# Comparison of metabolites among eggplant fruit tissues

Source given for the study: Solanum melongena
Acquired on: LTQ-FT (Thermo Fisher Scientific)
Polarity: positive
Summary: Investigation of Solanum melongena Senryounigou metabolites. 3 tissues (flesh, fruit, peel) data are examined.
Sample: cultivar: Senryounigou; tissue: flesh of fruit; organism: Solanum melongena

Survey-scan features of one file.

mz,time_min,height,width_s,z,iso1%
235.180,36.57,1.5e4,84,-,-
610.284,36.61,8.0e3,1088,-,-
235.181,36.71,1.3e4,11,-,-
833.518,36.80,4.6e3,312,1,45
379.039,36.89,3.7e3,326,-,-
235.181,36.94,1.4e4,11,-,-
679.333,36.98,3.4e3,59,-,-
518.351,37.24,4.7e3,25,-,-
518.324,37.31,2.4e5,15,1,25
259.160,37.31,1.0e4,15,2,18
259.158,37.31,9.3e3,11,2,20
235.180,37.35,1.5e4,48,-,-
1035.641,37.35,1.2e4,10,1,56
259.162,37.35,8.3e3,10,2,22
259.164,37.38,3.8e3,13,2,25
332.280,37.57,9.1e3,16,1,32
239.143,37.57,8.4e3,9,2,39
1101.698,37.61,1.3e4,1866,-,-
655.390,37.61,3.5e3,10,-,-
478.292,37.64,3.2e5,13,1,27
478.278,37.64,4.0e4,13,1,24
478.307,37.64,4.0e4,10,1,20
955.579,37.64,3.2e4,10,1,54
1118.723,37.64,2.1e4,916,1,65
239.143,37.64,1.5e4,10,2,29
239.145,37.64,9.8e3,8,2,45
239.147,37.64,9.2e3,10,2,49
955.520,37.64,4.4e3,10,1,44
239.137,37.64,4.0e3,13,-,-
239.149,37.64,3.7e3,10,2,30
239.136,37.64,3.3e3,10,-,-
478.314,37.68,1.2e4,15,1,30
478.326,37.68,5.2e3,8,-,-
478.332,37.68,3.9e3,15,-,-
955.639,37.68,3.1e3,13,-,-
376.306,37.71,5.0e3,13,-,-
235.181,37.83,1.4e4,10,-,-
540.947,37.87,4.2e3,96,-,-
522.283,37.96,1.3e4,16,1,28
235.180,38.05,1.5e4,20,-,-
518.324,38.17,4.1e4,15,1,22
515.322,38.21,9.0e3,13,-,-
497.311,38.25,1.9e4,13,1,12
532.348,38.25,1.0e4,13,1,39
478.293,38.42,5.9e4,14,1,29
235.180,38.42,1.5e4,17,-,-
378.035,38.42,1.5e4,120,-,-
478.277,38.42,7.7e3,14,1,23
1074.592,38.42,4.4e3,9,-,-
597.303,38.46,1.4e4,17,1,52
614.330,38.46,6.1e3,17,1,29
579.294,38.46,4.4e3,14,1,33
478.311,38.46,4.1e3,17,-,-
655.390,38.58,7.0e3,13,1,24
672.417,38.58,5.7e3,16,-,-
235.180,38.67,1.6e4,57,-,-
743.487,38.72,4.4e3,352,1,59
681.406,38.81,3.4e3,11,-,-
515.322,38.86,3.6e3,11,-,-
380.032,38.99,1.0e4,263,-,-
714.507,38.99,1.0e4,252,1,56
293.211,39.04,1.5e4,13,1,17
1123.708,39.17,3.8e3,65,-,-
721.481,39.21,4.1e3,188,-,-
379.038,39.21,3.6e3,114,-,-
293.211,39.58,3.6e3,22,-,-
599.410,39.63,3.7e3,14,-,-
235.180,39.86,1.6e4,47,-,-
738.507,39.95,5.4e3,161,1,50
709.481,39.95,3.8e3,141,-,-
380.032,39.99,9.2e3,38,-,-
1123.706,40.13,4.4e3,33,1,73
540.612,40.27,4.1e3,167,-,-
728.523,40.27,3.5e3,142,-,-
235.180,40.31,1.6e4,30,-,-
702.507,40.45,4.3e3,150,-,-
378.040,40.49,3.1e3,26,-,-
1123.706,40.68,5.2e3,15,-,-
517.338,40.80,3.0e3,12,-,-
260.165,40.84,4.8e3,8,-,-
534.364,40.84,4.3e3,13,-,-
499.326,40.84,3.5e3,8,-,-
1103.705,40.87,4.2e3,894,-,-
454.265,40.87,3.4e3,8,-,-
541.282,40.87,3.1e3,19,-,-
454.286,40.91,5.6e3,16,-,-
227.146,40.91,4.0e3,16,-,-
454.293,40.94,1.1e5,18,1,16
907.579,40.94,1.6e4,14,1,47
227.145,40.94,5.1e3,14,-,-
973.626,40.97,1.8e4,14,1,65
235.180,40.97,1.6e4,52,-,-
454.279,40.97,1.4e4,16,1,21
1120.728,40.97,5.0e3,109,-,-
227.143,40.97,4.7e3,16,-,-
260.173,40.97,4.0e3,18,2,44
520.394,40.97,3.2e3,16,-,-
520.340,41.00,4.0e5,18,1,32
260.166,41.00,1.7e4,18,2,39
260.168,41.00,1.2e4,18,2,17
